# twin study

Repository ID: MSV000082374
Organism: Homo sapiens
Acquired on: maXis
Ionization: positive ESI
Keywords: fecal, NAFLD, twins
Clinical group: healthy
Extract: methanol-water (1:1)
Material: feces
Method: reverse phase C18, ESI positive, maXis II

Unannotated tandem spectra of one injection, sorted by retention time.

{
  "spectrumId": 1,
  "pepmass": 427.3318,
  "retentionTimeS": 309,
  "mass_to_charge": [81.031,119.086,128.059,131.076,133.107,139.074,141.062,161.129,189.068,215.177,217.057,245.197,251.173,281.181,285.237,294.228,303.679,311.262,314.129,316.109,325.262,327.271,339.208,355.027,371.275,394.242,413.308,427.333],
  "intensity": [9.3,9.3,5.2,4.1,9.3,9.0,5.9,4.4,4.1,5.9,7.0,5.4,4.9,4.7,4.4,5.2,4.9,6.5,5.4,10.1,4.9,4.7,5.7,4.9,5.9,4.4,5.2,100.0]
}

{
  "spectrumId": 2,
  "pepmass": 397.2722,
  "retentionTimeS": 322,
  "mass_to_charge": [105.071,143.014,163.147,249.169,267.062,339.251,392.393,392.707,395.225,395.257,397.274],
  "intensity": [2.0,1.8,3.4,1.6,2.2,2.1,1.5,1.2,1.4,1.3,100.0]
}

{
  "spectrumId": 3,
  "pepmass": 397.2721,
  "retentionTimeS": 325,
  "mass_to_charge": [151.977,154.983,157.101,203.178,342.251,357.157,357.270,372.201,382.281,397.277],
  "intensity": [12.5,9.0,9.0,11.0,14.0,15.0,5.5,8.0,11.0,100.0]
}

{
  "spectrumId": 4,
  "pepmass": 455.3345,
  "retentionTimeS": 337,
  "mass_to_charge": [75.940,107.086,109.103,121.108,123.085,141.076,143.082,144.957,151.118,157.063,163.111,187.149,189.068,191.184,217.042,245.183,259.206,308.867,311.234,364.358,395.217,395.263,405.213,419.334,429.235,430.240,452.362,455.335],
  "intensity": [8.7,6.8,6.2,6.8,7.9,9.8,7.3,8.7,6.2,7.3,8.4,6.0,7.9,5.4,5.1,8.1,6.0,4.9,3.8,6.0,3.8,6.0,5.4,3.8,6.0,13.0,4.6,100.0]
}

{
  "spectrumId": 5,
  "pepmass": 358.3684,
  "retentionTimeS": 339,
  "mass_to_charge": [95.086,101.059,106.084,115.077,135.105,155.042,161.129,172.990,179.161,181.123,182.128,187.142,190.169,191.018,196.116,199.059,215.181,261.186,277.222,291.096,301.210,322.256,329.162,340.269,340.362,342.167,343.269,358.366],
  "intensity": [7.8,6.5,12.5,6.0,5.2,5.5,7.3,4.7,8.6,10.4,6.8,4.4,4.2,8.1,6.8,4.4,21.1,6.0,5.7,5.7,7.6,4.7,5.2,8.1,19.8,8.3,4.4,100.0]
}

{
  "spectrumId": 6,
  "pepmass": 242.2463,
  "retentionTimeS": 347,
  "mass_to_charge": [81.069,121.099,122.973,124.093,130.126,157.985,158.012,167.034,171.122,200.157,224.883,242.244],
  "intensity": [5.0,9.2,7.6,10.7,10.7,7.6,12.2,7.6,12.2,8.8,11.8,100.0]
}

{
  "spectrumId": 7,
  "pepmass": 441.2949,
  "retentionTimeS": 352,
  "mass_to_charge": [83.045,119.046,125.029,138.904,161.062,165.090,166.093,173.145,177.125,200.973,203.181,245.202,250.827,267.228,273.217,275.219,281.196,307.318,328.279,353.229,355.297,360.048,383.254,403.207,424.360,435.670,439.318,441.291],
  "intensity": [8.3,10.9,8.7,4.9,7.6,25.3,8.3,11.7,9.8,7.9,6.4,7.2,7.9,8.7,6.4,8.3,5.7,7.2,7.2,12.5,8.3,4.9,8.7,6.0,8.7,5.3,7.2,100.0]
}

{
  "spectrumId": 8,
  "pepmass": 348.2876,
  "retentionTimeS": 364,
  "mass_to_charge": [110.065,152.966,173.060,182.065,225.076,285.171,303.200,321.314,325.269,345.700,348.285],
  "intensity": [4.2,5.1,6.6,4.0,2.4,5.9,4.4,4.8,4.2,2.6,100.0]
}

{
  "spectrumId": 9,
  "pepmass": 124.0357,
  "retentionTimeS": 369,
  "mass_to_charge": [79.017,102.957],
  "intensity": [100.0,82.1]
}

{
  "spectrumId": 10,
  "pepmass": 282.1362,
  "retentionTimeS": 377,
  "mass_to_charge": [180.089,181.081,182.094,192.077,195.095,200.082,200.996,205.079,207.094,214.096,215.104,221.104,222.117,223.123,229.120,230.751,231.126,233.831,241.079,241.125,242.128,243.121,250.131,252.126,253.128,259.137,264.128,282.134],
  "intensity": [3.0,3.0,2.4,2.9,2.6,3.1,2.4,3.2,4.0,5.9,5.4,4.2,13.2,6.1,9.1,2.6,8.6,2.5,2.4,33.2,6.5,24.4,6.3,100.0,6.1,9.0,38.6,60.4]
}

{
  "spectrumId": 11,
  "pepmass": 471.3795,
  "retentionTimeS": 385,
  "mass_to_charge": [84.084,85.083,97.096,108.102,114.054,179.175,254.189,315.273,326.151,368.376,369.350,426.375,468.447,469.276,471.380],
  "intensity": [8.7,8.7,6.3,9.9,6.6,5.7,5.4,5.7,4.8,6.0,5.1,4.8,13.1,7.2,100.0]
}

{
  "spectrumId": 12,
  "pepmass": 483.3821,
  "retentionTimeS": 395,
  "mass_to_charge": [93.069,109.099,124.086,154.953,171.082,192.993,199.046,200.119,216.114,232.030,241.862,260.087,269.215,283.154,304.082,319.256,356.738,378.266,384.186,423.262,435.195,445.078,465.423,467.338,480.438,481.362,481.420,483.379],
  "intensity": [5.7,5.5,5.7,7.5,5.7,4.5,5.5,5.5,4.7,5.0,7.0,5.0,5.0,4.3,6.0,5.0,6.5,5.2,5.0,6.8,7.3,4.5,4.5,4.3,4.3,4.3,6.2,100.0]
}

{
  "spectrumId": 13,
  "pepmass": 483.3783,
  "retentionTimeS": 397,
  "mass_to_charge": [84.078,115.075,123.035,163.061,190.058,206.101,206.115,211.107,215.179,219.082,233.153,246.088,261.147,262.129,312.939,313.263,315.067,337.102,338.138,368.304,404.340,434.300,454.368,465.345,481.371,481.417,481.443,483.383],
  "intensity": [7.6,4.0,3.5,3.5,3.7,3.0,3.7,2.9,3.8,4.6,3.2,2.7,4.5,2.9,4.0,4.0,2.9,3.8,7.6,3.5,3.0,3.3,3.5,3.0,19.4,3.2,3.7,100.0]
}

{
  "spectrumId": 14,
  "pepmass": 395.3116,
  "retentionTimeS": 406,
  "mass_to_charge": [123.116,131.116,160.969,175.005,193.081,204.100,264.179,325.306,326.013,331.176,334.156,336.130,337.216,393.349,395.311],
  "intensity": [13.0,8.6,6.8,6.5,5.0,7.4,6.5,6.5,7.1,7.4,8.9,5.6,5.3,5.0,100.0]
}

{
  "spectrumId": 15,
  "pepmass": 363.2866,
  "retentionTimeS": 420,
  "mass_to_charge": [106.031,112.090,140.110,151.096,291.246,305.128,329.104,360.312,361.096,361.368,363.290],
  "intensity": [7.3,10.3,4.3,6.8,4.9,5.4,6.0,4.1,3.8,5.4,100.0]
}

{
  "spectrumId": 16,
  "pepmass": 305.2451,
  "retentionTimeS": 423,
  "mass_to_charge": [81.074,83.085,95.083,97.066,107.082,109.104,133.101,147.109,151.115,155.087,163.145,164.153,175.142,187.146,217.177,219.138,232.076,242.884,246.234,267.041,274.713,275.121,287.244,289.254,303.204,305.247],
  "intensity": [6.6,4.4,5.0,4.6,3.7,3.3,4.2,9.5,4.6,3.7,4.4,6.6,5.2,3.7,5.2,3.5,3.7,4.6,3.9,3.9,7.7,3.7,3.7,6.2,2.7,100.0]
}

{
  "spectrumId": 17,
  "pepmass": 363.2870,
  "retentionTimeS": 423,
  "mass_to_charge": [85.100,109.099,151.148,156.092,210.993,215.077,225.051,363.288],
  "intensity": [8.6,11.1,12.8,14.0,8.2,9.5,11.9,100.0]
}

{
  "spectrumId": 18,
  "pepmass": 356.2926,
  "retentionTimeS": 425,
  "mass_to_charge": [96.022,97.100,147.082,149.132,160.075,176.056,218.862,239.013,241.070,249.182,291.091,310.321,331.310,349.289,354.291,356.295],
  "intensity": [12.4,10.5,8.1,9.6,11.0,14.8,9.1,14.8,8.6,12.9,9.6,8.1,11.5,8.6,14.8,100.0]
}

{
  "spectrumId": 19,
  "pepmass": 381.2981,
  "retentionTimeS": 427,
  "mass_to_charge": [130.998,132.977,140.985,143.015,145.017,153.990,165.045,174.990,179.182,181.046,188.998,195.073,196.993,199.010,201.027,203.024,205.026,227.066,231.045,255.086,271.130,321.130,337.167,339.189,340.172,341.178,360.971,381.297],
  "intensity": [13.6,4.5,5.5,3.5,5.1,5.0,3.0,3.9,3.5,5.8,5.3,3.1,3.0,6.1,3.0,3.7,5.7,4.4,3.1,3.5,3.0,3.2,6.6,6.3,4.1,7.1,3.4,100.0]
}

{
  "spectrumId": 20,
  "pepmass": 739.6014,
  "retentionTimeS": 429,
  "mass_to_charge": [123.046,129.068,144.095,148.112,184.076,195.118,209.879,213.152,236.233,241.083,312.155,336.167,345.070,351.364,381.295,382.307,382.349,395.035,454.174,454.340,470.350,483.344,552.533,667.010,676.380,679.068,736.392,739.602],
  "intensity": [9.3,9.6,10.7,5.9,7.4,7.4,9.6,6.3,7.4,9.6,6.3,7.8,10.4,8.9,100.0,23.7,7.8,8.1,7.0,7.8,7.0,6.3,6.3,8.5,7.4,8.5,13.0,8.9]
}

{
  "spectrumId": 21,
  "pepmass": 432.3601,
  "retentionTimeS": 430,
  "mass_to_charge": [95.083,97.103,111.081,111.113,112.080,124.078,138.068,150.066,151.075,152.080,160.076,161.056,162.072,165.087,175.076,177.097,191.108,206.127,208.200,211.113,233.157,253.022,316.244,414.283,414.351,415.354,415.405,416.362],
  "intensity": [3.6,4.2,3.9,4.4,5.0,3.3,4.5,8.7,43.8,7.8,3.1,4.0,5.0,9.5,4.4,3.7,6.9,3.9,4.7,3.9,5.3,3.9,3.6,3.7,100.0,19.0,3.6,3.6]
}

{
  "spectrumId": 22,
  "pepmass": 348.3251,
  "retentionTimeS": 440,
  "mass_to_charge": [79.051,107.085,123.111,138.090,149.093,210.223,339.135,346.265,346.315,348.328],
  "intensity": [8.7,7.6,7.3,5.9,5.9,5.6,4.2,6.9,24.0,100.0]
}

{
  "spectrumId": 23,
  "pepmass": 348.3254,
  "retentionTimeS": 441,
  "mass_to_charge": [80.948,83.048,97.045,109.101,139.145,169.139,187.141,247.259,346.182,346.312,348.328],
  "intensity": [9.4,6.2,11.7,9.8,8.6,9.0,8.6,7.4,5.9,16.8,100.0]
}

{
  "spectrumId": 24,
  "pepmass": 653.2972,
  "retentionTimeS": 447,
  "mass_to_charge": [237.099,264.847,266.288,273.126,353.010,356.048,362.138,376.163,387.155,406.208,407.216,420.221,435.174,438.219,450.196,451.212,452.225,465.224,477.229,491.194,492.211,504.238,549.278,550.291,552.259,594.310,635.282,653.290],
  "intensity": [10.8,11.9,42.2,10.1,10.8,10.5,11.6,15.2,13.4,14.1,12.3,15.2,14.1,10.8,12.6,23.8,10.5,44.0,11.9,26.0,10.5,16.2,30.0,13.4,15.2,10.1,19.1,100.0]
}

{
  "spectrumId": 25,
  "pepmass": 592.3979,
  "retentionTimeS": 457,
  "mass_to_charge": [94.079,123.080,129.061,143.091,150.068,151.075,152.081,161.093,166.120,175.074,176.075,186.107,191.106,217.084,301.154,303.019,311.232,316.204,355.070,416.313,416.365,417.362,418.365,418.986,482.377,574.495,575.488,589.466],
  "intensity": [1.8,4.9,2.0,1.9,18.4,62.2,8.7,1.9,2.6,5.9,3.8,2.4,5.4,2.0,5.2,2.0,2.8,3.2,5.4,5.4,100.0,16.0,2.1,2.1,4.9,2.0,2.0,3.8]
}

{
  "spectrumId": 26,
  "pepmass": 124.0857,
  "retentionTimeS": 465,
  "mass_to_charge": [82.896,82.950,124.085],
  "intensity": [8.3,7.6,100.0]
}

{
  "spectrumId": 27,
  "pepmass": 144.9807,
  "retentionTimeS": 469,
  "mass_to_charge": [121.966,123.965,131.957,133.942,144.982],
  "intensity": [100.0,14.3,4.6,8.2,14.3]
}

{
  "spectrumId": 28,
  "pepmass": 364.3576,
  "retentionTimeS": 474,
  "mass_to_charge": [95.089,98.060,109.099,140.137,253.240,276.997,321.141,362.299,364.355],
  "intensity": [18.8,9.4,14.3,12.5,11.2,11.6,5.4,8.0,100.0]
}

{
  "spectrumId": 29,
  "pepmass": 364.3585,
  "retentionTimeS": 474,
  "mass_to_charge": [93.067,107.085,113.071,120.087,141.052,154.055,279.161,364.356],
  "intensity": [12.1,15.0,7.7,12.1,12.1,6.8,6.3,100.0]
}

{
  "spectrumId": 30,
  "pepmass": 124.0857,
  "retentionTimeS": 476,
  "mass_to_charge": [84.054,107.062,124.087],
  "intensity": [7.8,7.8,100.0]
}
